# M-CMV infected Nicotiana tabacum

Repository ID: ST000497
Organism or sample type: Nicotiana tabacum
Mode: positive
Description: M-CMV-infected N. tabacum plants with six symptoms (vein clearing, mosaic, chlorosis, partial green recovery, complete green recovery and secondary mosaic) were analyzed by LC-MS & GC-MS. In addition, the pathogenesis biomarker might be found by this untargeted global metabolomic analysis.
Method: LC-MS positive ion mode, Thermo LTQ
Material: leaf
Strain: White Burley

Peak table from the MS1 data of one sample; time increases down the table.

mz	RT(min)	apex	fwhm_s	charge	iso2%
394.4	4.32	1.7e4	3	-	-
399.4	4.32	1.3e4	7	-	-
226.1	4.32	3.1e4	2	-	-
231.2	4.32	1.7e4	3	-	-
283.2	4.32	1.7e4	3	-	-
986.5	4.32	1.4e4	3	-	-
835.7	4.32	1.3e4	4	1	-
856.7	4.32	1.3e4	3	-	-
405.3	4.33	4.3e4	3	-	-
520.0	4.33	3.0e4	2	-	-
406.3	4.33	2.8e4	2	-	-
390.4	4.33	2.1e4	3	-	-
404.3	4.33	1.9e4	3	-	-
422.4	4.33	1.4e4	3	-	-
493.3	4.34	5.7e4	2	1	-
287.1	4.34	3.6e4	11	-	-
300.3	4.34	3.6e4	3	-	-
381.4	4.34	2.7e4	3	-	-
115.1	4.34	1.9e4	23	-	-
284.2	4.34	1.4e4	5	-	-
822.9	4.34	1.4e4	3	-	-
337.4	4.34	1.3e4	7	-	-
286.3	4.35	2.9e4	4	-	-
285.3	4.35	2.3e4	3	-	-
578.8	4.35	1.8e4	4	-	-
382.3	4.35	1.6e4	3	-	-
326.3	4.35	1.5e4	4	-	-
331.4	4.35	2.5e4	3	-	-
330.3	4.35	2.5e4	2	-	-
587.7	4.35	1.3e4	4	-	-
290.4	4.36	7.0e4	2	1	-
303.5	4.36	3.6e4	4	-	-
325.3	4.36	2.3e4	2	-	-
396.4	4.36	1.4e4	5	-	-
805.3	4.37	3.8e4	2	1	-
377.3	4.37	3.1e4	3	-	-
189.2	4.37	2.9e4	7	-	-
459.4	4.37	1.5e4	3	-	-
355.2	4.37	1.4e4	3	-	-
383.4	4.37	1.3e4	19	-	-
206.1	4.37	5.1e4	3	-	-
211.1	4.37	2.7e4	3	-	-
440.3	4.37	1.5e4	4	-	-
225.2	4.38	5.0e4	2	-	-
466.4	4.39	1.5e4	7	-	-
378.3	4.39	1.3e4	5	-	-
501.3	4.39	1.3e4	2	-	-
219.2	4.40	2.7e4	4	-	-
492.4	4.40	2.5e4	2	-	-
157.1	4.40	1.7e4	7	-	-
850.5	4.40	1.5e4	3	-	-
317.3	4.41	1.3e4	7	-	-
661.3	4.41	1.3e4	4	-	-
384.3	4.41	1.3e4	8	-	-
319.2	4.42	5.7e4	2	-	-
320.2	4.42	3.2e4	2	-	-
324.3	4.42	2.6e4	2	-	-
122.1	4.42	2.2e4	59	-	-
321.2	4.42	1.3e4	11	-	-
295.9	4.43	4.0e4	9	-	-
116.0	4.43	3.6e4	61	-	-
470.4	4.43	1.3e4	2	-	-
824.9	4.43	7.3e4	2	1	-
448.3	4.43	2.8e4	5	1	-
873.6	4.43	2.3e4	3	1	-
453.5	4.43	2.0e4	5	-	-
821.4	4.43	1.6e4	4	1	-
297.1	4.43	1.5e4	12	-	-
824.7	4.44	4.1e4	3	1	-
823.7	4.44	3.3e4	4	-	-
502.2	4.44	2.3e4	3	-	-
887.2	4.44	1.8e4	4	1	-
587.6	4.44	1.7e4	4	-	-
837.6	4.44	1.7e4	3	-	-
904.4	4.44	1.5e4	4	-	-
845.7	4.44	1.4e4	4	-	-
835.7	4.44	1.3e4	5	-	-
851.5	4.45	6.7e4	3	1	-
860.4	4.45	4.9e4	3	1	-
381.4	4.45	3.7e4	2	-	-
826.5	4.45	3.2e4	4	1	-
863.5	4.45	3.2e4	3	1	-
376.3	4.45	2.1e4	4	-	-
885.7	4.45	2.1e4	4	-	-
967.2	4.45	2.1e4	3	-	-
877.8	4.45	1.5e4	5	-	-
390.5	4.45	1.5e4	13	-	-
819.2	4.45	1.5e4	3	-	-
582.4	4.45	1.4e4	9	-	-
375.6	4.45	1.3e4	7	-	-
845.3	4.46	4.4e4	2	1	24
865.4	4.46	2.9e4	3	1	-
886.7	4.46	2.0e4	3	1	-
329.3	4.46	1.9e4	4	-	-
483.4	4.46	1.9e4	3	-	-
581.7	4.46	1.7e4	4	-	-
842.3	4.46	1.6e4	4	1	-
583.5	4.46	1.5e4	5	-	-
346.2	4.47	4.1e4	2	-	-
226.1	4.47	3.4e4	2	-	-
